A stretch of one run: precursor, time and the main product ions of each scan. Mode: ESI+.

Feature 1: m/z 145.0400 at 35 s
<peaks>
84.9596, 154
97.0074, 89
98.0962, 27
100.0216, 22
103.0545, 24
113.0295, 28
121.9658, 67
122.0191, 999
</peaks>

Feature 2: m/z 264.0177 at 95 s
<peaks>
206.0131, 66
220.0283, 224
238.0390, 408
241.8976, 46
249.3126, 48
264.0170, 999
</peaks>

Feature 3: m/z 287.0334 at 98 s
<peaks>
58.8950, 57
217.2688, 67
236.0231, 68
238.0395, 129
264.0182, 999
282.0286, 912
283.0324, 80
283.9085, 79
</peaks>

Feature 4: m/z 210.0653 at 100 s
<peaks>
162.0549, 206
163.0583, 999
164.0607, 134
191.0535, 50
</peaks>

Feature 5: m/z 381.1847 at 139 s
<peaks>
70.0659, 80
84.0810, 57
95.0460, 63
105.9282, 53
117.9627, 61
123.9666, 67
156.1619, 61
217.0649, 211
263.7104, 66
381.1850, 999
</peaks>

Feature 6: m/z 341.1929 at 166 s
<peaks>
58.0340, 52
70.0655, 115
88.0124, 61
264.2619, 78
341.1927, 999
</peaks>

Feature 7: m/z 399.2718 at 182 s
<peaks>
70.0655, 37
84.0807, 21
124.9350, 21
133.9907, 23
158.1333, 19
187.1085, 26
211.1436, 22
273.9723, 24
306.7696, 21
311.1431, 21
399.2719, 999
</peaks>

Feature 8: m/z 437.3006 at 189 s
<peaks>
50.0697, 43
59.0634, 49
84.0809, 121
91.9120, 57
170.0159, 58
308.2226, 118
323.9180, 56
392.2817, 450
437.3008, 999
</peaks>

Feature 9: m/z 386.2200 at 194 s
<peaks>
84.0808, 78
227.9211, 76
239.0044, 80
386.2216, 999
</peaks>

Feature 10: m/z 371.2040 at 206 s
<peaks>
59.9584, 58
84.0806, 98
111.9829, 59
160.1463, 62
168.0159, 58
181.1214, 66
182.9798, 66
257.1613, 73
353.1930, 69
371.2024, 999
</peaks>

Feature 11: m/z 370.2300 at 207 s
<peaks>
95.9559, 41
128.8784, 46
262.1056, 41
356.8586, 42
370.2265, 999
</peaks>

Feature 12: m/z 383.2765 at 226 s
<peaks>
72.9629, 45
78.9391, 38
91.9117, 39
93.0699, 53
104.0950, 38
142.9532, 39
301.1540, 212
310.2762, 47
365.1944, 79
383.2770, 999
</peaks>

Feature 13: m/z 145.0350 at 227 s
<peaks>
78.9972, 25
84.9597, 107
89.0385, 39
97.0075, 80
104.0086, 29
117.0332, 45
117.0702, 46
121.9659, 91
122.0191, 999
</peaks>

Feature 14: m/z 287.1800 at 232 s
<peaks>
107.0854, 34
157.0078, 31
200.1431, 48
214.1591, 118
226.1595, 45
228.1387, 174
243.1855, 38
270.1483, 999
271.1517, 126
</peaks>

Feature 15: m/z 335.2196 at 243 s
<peaks>
56.9005, 940
145.1010, 938
182.9226, 999
</peaks>

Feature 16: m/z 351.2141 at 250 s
<peaks>
59.9100, 29
91.9131, 69
93.0700, 49
245.7660, 38
313.9776, 47
332.2207, 138
351.2125, 999
</peaks>

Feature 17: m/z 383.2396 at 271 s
<peaks>
68.9585, 44
81.0701, 96
95.0856, 75
121.1010, 60
145.1015, 60
212.8685, 58
236.1266, 95
383.2407, 999
</peaks>

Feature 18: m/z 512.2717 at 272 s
<peaks>
78.9188, 33
151.9502, 35
189.0519, 68
221.0134, 34
256.1310, 62
302.1357, 215
324.3347, 35
360.0466, 37
361.8930, 34
365.8106, 32
369.2156, 174
415.2204, 314
493.7169, 36
512.2686, 999
</peaks>

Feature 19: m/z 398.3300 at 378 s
<peaks>
60.0811, 78
81.0702, 71
85.0285, 999
363.9534, 68
398.3248, 355
</peaks>

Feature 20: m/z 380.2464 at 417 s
<peaks>
50.9582, 37
66.0337, 36
102.0605, 51
160.8396, 46
321.2088, 741
338.1869, 60
339.2201, 999
340.2238, 56
357.2311, 504
</peaks>

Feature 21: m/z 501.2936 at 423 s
<peaks>
81.0914, 95
144.1013, 82
250.0341, 76
305.1367, 102
363.6545, 99
501.2927, 999
</peaks>

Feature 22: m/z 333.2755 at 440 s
<peaks>
157.1121, 22
287.7592, 22
288.6926, 22
333.2762, 999
</peaks>

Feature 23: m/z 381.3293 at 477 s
<peaks>
129.0481, 259
145.0424, 221
172.0512, 56
198.1731, 62
276.1139, 59
381.3294, 999
</peaks>

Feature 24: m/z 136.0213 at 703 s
<peaks>
50.9956, 15
51.0114, 11
54.0343, 17
94.0652, 29
95.0599, 19
108.0559, 16
109.0760, 31
136.0214, 999
</peaks>

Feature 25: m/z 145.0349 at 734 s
<peaks>
62.9294, 60
78.9971, 20
84.9597, 104
97.0074, 84
103.9552, 31
104.0085, 37
121.9660, 335
122.0190, 999
</peaks>

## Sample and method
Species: Mus musculus
Mass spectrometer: Q Exactive
Sample: latitude and longitude as deposited: 42.06 N, 87.67 W; treatment: MV; extract: methanol-water (1:1); sleep: ad libitum; time: pre sleep deprivation; material: stool; method: C18 reverse phase, positive mode, Q Exactive; strain: C57BL/6N
Data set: ONR Primary - Stool
